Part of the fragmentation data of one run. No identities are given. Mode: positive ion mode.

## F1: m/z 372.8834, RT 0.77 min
"50.946","3"
"58.895","3"
"80.087","3"
"91.058","10"
"158.990","4"
"165.895","4"
"211.040","3"
"285.010","7"
"303.343","8"
"354.880","4"
"355.069","8"
"372.883","100"

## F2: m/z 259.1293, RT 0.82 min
"51.022","1"
"184.084","3"
"202.912","4"
"213.087","2"
"213.886","1"
"215.901","2"
"216.892","2"
"220.922","6"
"223.108","2"
"226.894","4"
"234.902","2"
"243.284","1"
"244.106","14"
"244.886","4"
"246.154","2"
"248.918","3"
"250.987","1"
"259.129","100"

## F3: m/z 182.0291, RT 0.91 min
"130.982","11"
"144.998","6"
"156.998","5"
"158.977","9"
"159.013","100"

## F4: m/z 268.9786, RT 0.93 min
"54.023","1"
"77.056","1"
"100.862","1"
"102.138","1"
"119.065","1"
"121.875","1"
"235.902","2"
"245.887","6"
"268.979","100"

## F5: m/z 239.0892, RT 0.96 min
"91.058","4"
"117.066","3"
"144.919","3"
"169.063","3"
"199.115","3"
"205.912","3"
"208.984","3"
"210.920","27"
"215.895","6"
"216.891","4"
"220.907","7"
"224.897","4"
"224.928","21"
"228.884","4"
"228.930","19"
"233.893","6"
"233.906","15"
"234.745","4"
"234.902","7"
"239.089","100"

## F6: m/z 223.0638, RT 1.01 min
"54.069","11"
"83.983","11"
"138.990","15"
"166.040","12"
"192.965","23"
"208.883","21"
"217.900","28"
"223.064","100"

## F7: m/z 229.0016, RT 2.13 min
"66.942","2"
"73.906","2"
"86.099","2"
"178.005","2"
"191.087","2"
"192.962","2"
"192.980","2"
"200.801","2"
"205.899","18"
"211.126","2"
"217.099","10"
"217.112","5"
"223.909","5"
"229.002","100"

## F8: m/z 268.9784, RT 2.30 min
"57.080","1"
"80.046","1"
"124.049","1"
"172.163","1"
"173.200","1"
"234.903","1"
"235.902","1"
"245.887","2"
"246.884","1"
"253.956","1"
"268.979","100"

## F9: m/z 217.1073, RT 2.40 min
"83.050","4"
"83.086","2"
"111.045","7"
"127.076","2"
"129.055","6"
"155.070","55"
"173.081","7"
"193.948","6"
"194.944","2"
"199.096","4"
"217.106","100"

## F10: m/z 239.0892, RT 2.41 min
"91.058","6"
"101.978","5"
"161.061","5"
"214.165","7"
"215.895","12"
"216.892","5"
"220.907","8"
"221.097","6"
"233.906","19"
"239.088","100"

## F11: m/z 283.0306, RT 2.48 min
"60.982","8"
"89.068","7"
"148.178","8"
"172.132","9"
"225.067","9"
"267.000","15"
"268.979","100"
"275.167","9"
"279.958","9"
"283.031","38"

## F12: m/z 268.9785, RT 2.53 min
"87.091","1"
"88.091","1"
"219.815","1"
"221.213","2"
"234.143","1"
"235.903","1"
"240.116","1"
"241.829","1"
"245.887","2"
"253.955","1"
"268.978","100"

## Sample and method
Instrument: Orbitrap QExactive HF
Study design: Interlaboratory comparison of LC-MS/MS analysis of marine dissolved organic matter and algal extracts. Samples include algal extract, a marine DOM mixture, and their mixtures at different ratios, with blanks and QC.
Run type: blank
Title: DOM Interlab-LCMS 2021 - lab15
Accession: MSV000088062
